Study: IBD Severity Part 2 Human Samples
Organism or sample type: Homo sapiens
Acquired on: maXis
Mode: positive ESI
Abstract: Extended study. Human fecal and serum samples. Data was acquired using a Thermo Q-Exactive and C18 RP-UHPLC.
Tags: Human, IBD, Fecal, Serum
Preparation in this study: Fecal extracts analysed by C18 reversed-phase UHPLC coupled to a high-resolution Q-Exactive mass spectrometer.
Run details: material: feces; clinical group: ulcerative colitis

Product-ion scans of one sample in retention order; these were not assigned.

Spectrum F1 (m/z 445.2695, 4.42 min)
mz 99.047 abund 7
mz 128.071 abund 14
mz 156.103 abund 6
mz 175.151 abund 7
mz 180.105 abund 11
mz 191.109 abund 9
mz 207.103 abund 6
mz 227.143 abund 7
mz 265.157 abund 7
mz 273.221 abund 8
mz 297.189 abund 8
mz 302.143 abund 7
mz 307.175 abund 7
mz 343.182 abund 6
mz 355.220 abund 6
mz 428.311 abund 12
mz 430.331 abund 100
mz 431.333 abund 27

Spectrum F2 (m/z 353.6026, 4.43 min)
mz 78.034 abund 10
mz 106.029 abund 67
mz 107.033 abund 5
mz 124.040 abund 100
mz 125.046 abund 8
mz 250.058 abund 3
mz 297.104 abund 3
mz 310.663 abund 3
mz 346.983 abund 3
mz 347.067 abund 3

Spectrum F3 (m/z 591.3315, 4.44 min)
mz 166.087 abund 3
mz 343.166 abund 11
mz 344.173 abund 11
mz 345.181 abund 47
mz 346.186 abund 4
mz 468.248 abund 2
mz 470.265 abund 100
mz 471.269 abund 9

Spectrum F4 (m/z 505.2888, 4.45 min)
mz 117.997 abund 4
mz 180.104 abund 6
mz 210.112 abund 8
mz 346.153 abund 4
mz 374.120 abund 5
mz 427.267 abund 4
mz 437.950 abund 4
mz 469.261 abund 6
mz 487.268 abund 37
mz 488.271 abund 11
mz 503.261 abund 100

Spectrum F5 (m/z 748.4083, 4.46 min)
mz 129.052 abund 4
mz 180.103 abund 100
mz 181.106 abund 12
mz 305.186 abund 14
mz 306.189 abund 3
mz 444.211 abund 14
mz 445.217 abund 6

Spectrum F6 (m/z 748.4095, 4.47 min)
mz 126.094 abund 3
mz 180.102 abund 100
mz 181.107 abund 21
mz 303.171 abund 2
mz 305.186 abund 21
mz 306.192 abund 5
mz 444.215 abund 13
mz 445.209 abund 3
mz 622.041 abund 2
mz 687.211 abund 3

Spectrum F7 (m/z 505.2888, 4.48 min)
mz 415.244 abund 2
mz 503.261 abund 100

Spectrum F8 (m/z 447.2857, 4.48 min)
mz 100.075 abund 2
mz 128.071 abund 17
mz 147.118 abund 2
mz 156.105 abund 3
mz 161.136 abund 3
mz 255.213 abund 5
mz 273.224 abund 4
mz 430.332 abund 100
mz 431.336 abund 28

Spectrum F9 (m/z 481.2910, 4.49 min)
mz 145.102 abund 64
mz 159.117 abund 53
mz 161.134 abund 67
mz 171.117 abund 38
mz 173.133 abund 34
mz 187.150 abund 62
mz 199.113 abund 36
mz 227.141 abund 41
mz 233.154 abund 40
mz 237.164 abund 38
mz 241.161 abund 34
mz 243.138 abund 47
mz 265.159 abund 33
mz 309.185 abund 46
mz 315.233 abund 100
mz 325.217 abund 33
mz 375.254 abund 39
mz 385.238 abund 37

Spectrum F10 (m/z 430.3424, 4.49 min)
mz 86.099 abund 5
mz 98.063 abund 7
mz 100.076 abund 14
mz 109.104 abund 6
mz 121.102 abund 10
mz 128.071 abund 100
mz 129.073 abund 5
mz 147.116 abund 6
mz 156.102 abund 6
mz 161.134 abund 15
mz 255.212 abund 9
mz 256.214 abund 11
mz 273.224 abund 23
mz 349.988 abund 5
mz 413.311 abund 6

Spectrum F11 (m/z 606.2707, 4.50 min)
mz 180.103 abund 31
mz 303.174 abund 15
mz 387.227 abund 8
mz 431.207 abund 14
mz 441.216 abund 5
mz 449.223 abund 7
mz 467.230 abund 10
mz 475.233 abund 7
mz 519.226 abund 40
mz 520.234 abund 14
mz 537.240 abund 52
mz 538.245 abund 15
mz 539.239 abund 9
mz 555.248 abund 100
mz 556.253 abund 26
mz 557.257 abund 10
mz 559.245 abund 7
mz 591.267 abund 5

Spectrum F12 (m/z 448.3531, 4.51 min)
mz 100.077 abund 6
mz 128.071 abund 29
mz 129.074 abund 2
mz 140.108 abund 4
mz 147.117 abund 2
mz 156.102 abund 2
mz 161.132 abund 6
mz 255.214 abund 3
mz 273.222 abund 7
mz 430.332 abund 100
mz 431.335 abund 35
mz 432.338 abund 4

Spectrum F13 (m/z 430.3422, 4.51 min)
mz 100.075 abund 20
mz 107.085 abund 8
mz 119.087 abund 9
mz 128.072 abund 100
mz 140.107 abund 8
mz 145.101 abund 10
mz 147.123 abund 12
mz 156.102 abund 13
mz 161.132 abund 38
mz 165.093 abund 12
mz 175.151 abund 8
mz 186.138 abund 8
mz 215.179 abund 8
mz 255.210 abund 26
mz 256.225 abund 9
mz 273.222 abund 28
mz 316.884 abund 10
mz 412.316 abund 12

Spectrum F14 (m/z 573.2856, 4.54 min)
mz 130.066 abund 100
mz 131.069 abund 12
mz 180.107 abund 7
mz 301.119 abund 13
mz 319.130 abund 7
mz 320.144 abund 6
mz 384.192 abund 9
mz 385.191 abund 5
mz 398.205 abund 8
mz 399.217 abund 5
mz 410.201 abund 6
mz 426.205 abund 43
mz 427.210 abund 13
mz 444.213 abund 92
mz 445.216 abund 26
mz 446.230 abund 7
mz 570.302 abund 6
mz 571.314 abund 5

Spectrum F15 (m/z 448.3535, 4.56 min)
mz 100.076 abund 10
mz 107.086 abund 3
mz 128.071 abund 10
mz 147.118 abund 5
mz 156.104 abund 10
mz 159.117 abund 4
mz 161.133 abund 29
mz 255.212 abund 18
mz 271.208 abund 6
mz 273.222 abund 25
mz 274.226 abund 8
mz 383.299 abund 7
mz 412.328 abund 4
mz 428.317 abund 31
mz 429.319 abund 14
mz 430.332 abund 100
mz 431.334 abund 27
mz 432.338 abund 3

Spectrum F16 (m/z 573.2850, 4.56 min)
mz 130.066 abund 79
mz 131.070 abund 7
mz 180.102 abund 7
mz 236.923 abund 5
mz 298.059 abund 5
mz 301.118 abund 11
mz 319.130 abund 7
mz 384.193 abund 9
mz 408.195 abund 9
mz 412.321 abund 9
mz 426.204 abund 37
mz 427.208 abund 14
mz 428.222 abund 5
mz 444.216 abund 100
mz 445.214 abund 41
mz 446.216 abund 8
mz 510.290 abund 7
mz 511.288 abund 7

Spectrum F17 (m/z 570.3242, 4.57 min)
mz 130.066 abund 52
mz 131.068 abund 11
mz 162.135 abund 6
mz 233.165 abund 6
mz 245.045 abund 7
mz 301.119 abund 7
mz 317.118 abund 6
mz 319.130 abund 21
mz 320.128 abund 6
mz 384.193 abund 12
mz 398.209 abund 6
mz 408.188 abund 6
mz 426.207 abund 13
mz 444.214 abund 100
mz 445.217 abund 23
mz 473.348 abund 6
mz 510.292 abund 19

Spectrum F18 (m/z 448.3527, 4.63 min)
mz 100.077 abund 4
mz 121.104 abund 6
mz 128.071 abund 28
mz 129.076 abund 4
mz 147.118 abund 8
mz 156.103 abund 7
mz 157.109 abund 4
mz 161.132 abund 11
mz 255.213 abund 17
mz 256.219 abund 3
mz 271.206 abund 6
mz 273.220 abund 12
mz 412.244 abund 3
mz 428.317 abund 60
mz 429.317 abund 17
mz 430.332 abund 100
mz 431.334 abund 27
mz 432.340 abund 4

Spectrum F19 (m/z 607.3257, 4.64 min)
mz 124.077 abund 9
mz 180.104 abund 100
mz 181.108 abund 5
mz 182.104 abund 5
mz 255.153 abund 6
mz 303.173 abund 44
mz 304.172 abund 9
mz 317.156 abund 12
mz 371.051 abund 4
mz 464.219 abund 6
mz 482.133 abund 4
mz 519.225 abund 5
mz 555.242 abund 5

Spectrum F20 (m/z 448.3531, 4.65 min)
mz 82.069 abund 3
mz 100.076 abund 5
mz 128.072 abund 24
mz 131.087 abund 3
mz 135.118 abund 4
mz 140.108 abund 3
mz 156.104 abund 7
mz 161.133 abund 16
mz 253.199 abund 7
mz 255.212 abund 18
mz 271.210 abund 9
mz 273.223 abund 21
mz 414.332 abund 5
mz 428.316 abund 68
mz 429.320 abund 27
mz 430.332 abund 100
mz 431.338 abund 31
mz 432.344 abund 3

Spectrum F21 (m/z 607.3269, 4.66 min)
mz 124.076 abund 12
mz 148.075 abund 4
mz 180.103 abund 100
mz 181.104 abund 11
mz 280.060 abund 5
mz 303.170 abund 74
mz 304.178 abund 17
mz 305.179 abund 6
mz 315.135 abund 6
mz 317.146 abund 3
mz 330.101 abund 4
mz 463.335 abund 3
mz 464.217 abund 7
mz 466.225 abund 3
mz 482.232 abund 5
mz 537.239 abund 4
mz 555.247 abund 7

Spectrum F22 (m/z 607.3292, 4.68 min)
mz 124.076 abund 12
mz 150.092 abund 4
mz 180.103 abund 100
mz 181.105 abund 12
mz 182.081 abund 5
mz 228.129 abund 5
mz 298.128 abund 5
mz 303.169 abund 66
mz 304.176 abund 23
mz 305.180 abund 6
mz 334.891 abund 5
mz 383.105 abund 9

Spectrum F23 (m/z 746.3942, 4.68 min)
mz 129.051 abund 41
mz 180.103 abund 26
mz 276.180 abund 28
mz 419.114 abund 22
mz 444.207 abund 24
mz 454.195 abund 100
mz 455.194 abund 30
mz 468.246 abund 26
mz 469.267 abund 22
mz 470.259 abund 25
mz 593.330 abund 99
mz 594.334 abund 69
mz 601.240 abund 21
mz 635.147 abund 20
mz 644.022 abund 38
mz 744.365 abund 28

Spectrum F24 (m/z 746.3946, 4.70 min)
mz 81.028 abund 23
mz 129.055 abund 56
mz 150.094 abund 29
mz 180.102 abund 74
mz 275.178 abund 100
mz 293.185 abund 40
mz 410.202 abund 49
mz 436.182 abund 28
mz 452.191 abund 21
mz 454.199 abund 72
mz 455.205 abund 53
mz 468.252 abund 23
mz 593.329 abund 41
mz 594.327 abund 24
mz 727.385 abund 23
mz 728.353 abund 34
mz 729.360 abund 44
mz 744.359 abund 66

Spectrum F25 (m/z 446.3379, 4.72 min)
mz 95.086 abund 3
mz 128.073 abund 5
mz 131.087 abund 3
mz 133.103 abund 4
mz 156.101 abund 5
mz 159.119 abund 4
mz 161.132 abund 15
mz 162.137 abund 4
mz 271.206 abund 54
mz 272.210 abund 9
mz 273.224 abund 10
mz 315.318 abund 4
mz 381.281 abund 6
mz 382.297 abund 4
mz 411.298 abund 4
mz 428.316 abund 100
mz 429.316 abund 23
mz 430.323 abund 5

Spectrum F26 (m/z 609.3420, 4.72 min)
mz 121.107 abund 4
mz 124.076 abund 6
mz 178.085 abund 5
mz 180.103 abund 100
mz 181.105 abund 13
mz 182.087 abund 5
mz 287.134 abund 3
mz 303.172 abund 48
mz 304.173 abund 14
mz 305.183 abund 5
mz 361.170 abund 3
mz 435.997 abund 3
mz 467.492 abund 4
mz 484.242 abund 9
mz 485.245 abund 3
mz 609.335 abund 5

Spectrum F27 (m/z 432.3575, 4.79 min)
mz 84.080 abund 5
mz 112.077 abund 45
mz 122.095 abund 3
mz 124.109 abund 3
mz 131.087 abund 2
mz 133.101 abund 3
mz 151.123 abund 8
mz 161.133 abund 14
mz 162.138 abund 4
mz 201.163 abund 3
mz 207.114 abund 4
mz 255.211 abund 8
mz 273.223 abund 11
mz 297.006 abund 2
mz 396.328 abund 2
mz 414.338 abund 100
mz 415.342 abund 44
mz 416.342 abund 8

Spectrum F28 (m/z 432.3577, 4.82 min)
mz 84.081 abund 13
mz 107.086 abund 3
mz 112.076 abund 43
mz 113.078 abund 4
mz 121.100 abund 3
mz 124.111 abund 6
mz 135.117 abund 4
mz 140.109 abund 3
mz 151.121 abund 3
mz 161.132 abund 15
mz 163.115 abund 3
mz 207.112 abund 5
mz 242.122 abund 3
mz 255.214 abund 8
mz 273.222 abund 18
mz 414.338 abund 100
mz 415.340 abund 31
mz 416.337 abund 3

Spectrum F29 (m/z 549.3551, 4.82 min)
mz 87.044 abund 5
mz 89.060 abund 5
mz 122.096 abund 5
mz 284.133 abund 3
mz 299.177 abund 47
mz 300.139 abund 4
mz 300.183 abund 100
mz 301.190 abund 54
mz 302.197 abund 10
mz 424.260 abund 58
mz 425.267 abund 37
mz 426.274 abund 39
mz 427.278 abund 10
mz 428.278 abund 4
mz 481.249 abund 4
mz 500.214 abund 4
mz 541.967 abund 3
mz 547.367 abund 4

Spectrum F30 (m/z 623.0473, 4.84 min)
mz 289.945 abund 5
mz 331.955 abund 11
mz 351.962 abund 8
mz 393.972 abund 19
mz 413.976 abund 14
mz 415.973 abund 13
mz 455.987 abund 16
mz 457.983 abund 6
mz 475.992 abund 15
mz 477.989 abund 38
mz 540.006 abund 100
mz 541.010 abund 9
mz 558.017 abund 37
